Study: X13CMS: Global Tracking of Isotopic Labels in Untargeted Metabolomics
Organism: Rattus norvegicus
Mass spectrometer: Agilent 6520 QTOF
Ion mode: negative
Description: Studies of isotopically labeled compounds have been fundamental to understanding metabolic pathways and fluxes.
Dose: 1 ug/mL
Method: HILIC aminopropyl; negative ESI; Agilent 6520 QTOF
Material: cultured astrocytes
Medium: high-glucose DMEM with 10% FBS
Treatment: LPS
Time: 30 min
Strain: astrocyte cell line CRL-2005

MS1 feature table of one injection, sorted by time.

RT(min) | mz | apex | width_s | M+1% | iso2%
2.03 | 156.065 | 3.0e3 | 7 | - | -
2.04 | 313.127 | 9.3e3 | 23 | 22 | -
2.04 | 173.075 | 3.9e3 | 12 | - | -
2.04 | 518.963 | 3.5e3 | 14 | - | -
2.04 | 391.285 | 2.5e3 | 6 | - | -
2.06 | 562.952 | 1.5e4 | 15 | 14 | -
2.06 | 78.968 | 9.0e3 | 51 | - | -
2.06 | 171.134 | 5.2e3 | 40 | - | -
2.06 | 401.236 | 4.6e3 | 18 | - | -
2.06 | 654.305 | 4.0e3 | 26 | - | -
2.06 | 349.235 | 3.3e3 | 20 | - | -
2.06 | 449.170 | 2.8e3 | 22 | - | -
2.06 | 447.138 | 2.7e3 | 8 | - | -
2.06 | 205.056 | 2.6e3 | 42 | - | -
2.08 | 234.077 | 4.9e3 | 42 | - | -
2.08 | 244.984 | 4.2e3 | 51 | - | -
2.08 | 465.309 | 4.0e3 | 4 | - | -
2.08 | 183.016 | 3.6e3 | 15 | - | -
2.08 | 447.134 | 2.8e3 | 10 | - | -
2.08 | 265.135 | 2.8e3 | 5 | - | -
2.08 | 235.176 | 2.6e3 | 52 | - | -
2.09 | 277.117 | 3.9e3 | 49 | - | -
2.09 | 615.369 | 2.8e3 | 23 | - | -
2.09 | 221.059 | 2.5e3 | 8 | - | -
2.11 | 527.305 | 1.1e4 | 19 | - | -
2.11 | 462.294 | 1.1e4 | 13 | 38 | -
2.11 | 209.076 | 6.9e3 | 4 | - | -
2.11 | 653.300 | 6.7e3 | 23 | - | -
2.11 | 504.295 | 4.3e3 | 11 | - | -
2.11 | 253.018 | 3.8e3 | 31 | - | -
2.12 | 502.143 | 1.2e4 | 13 | 35 | -
2.12 | 177.042 | 8.0e3 | 42 | - | -
2.12 | 475.278 | 5.8e3 | 10 | - | -
2.12 | 777.313 | 5.4e3 | 6 | - | -
2.12 | 87.014 | 4.1e3 | 14 | - | -
2.12 | 276.094 | 2.9e3 | 38 | - | -
2.14 | 793.531 | 7.8e3 | 21 | 45 | -
2.14 | 285.045 | 7.0e3 | 12 | - | -
2.14 | 275.106 | 5.3e3 | 41 | - | -
2.14 | 247.048 | 5.2e3 | 9 | - | -
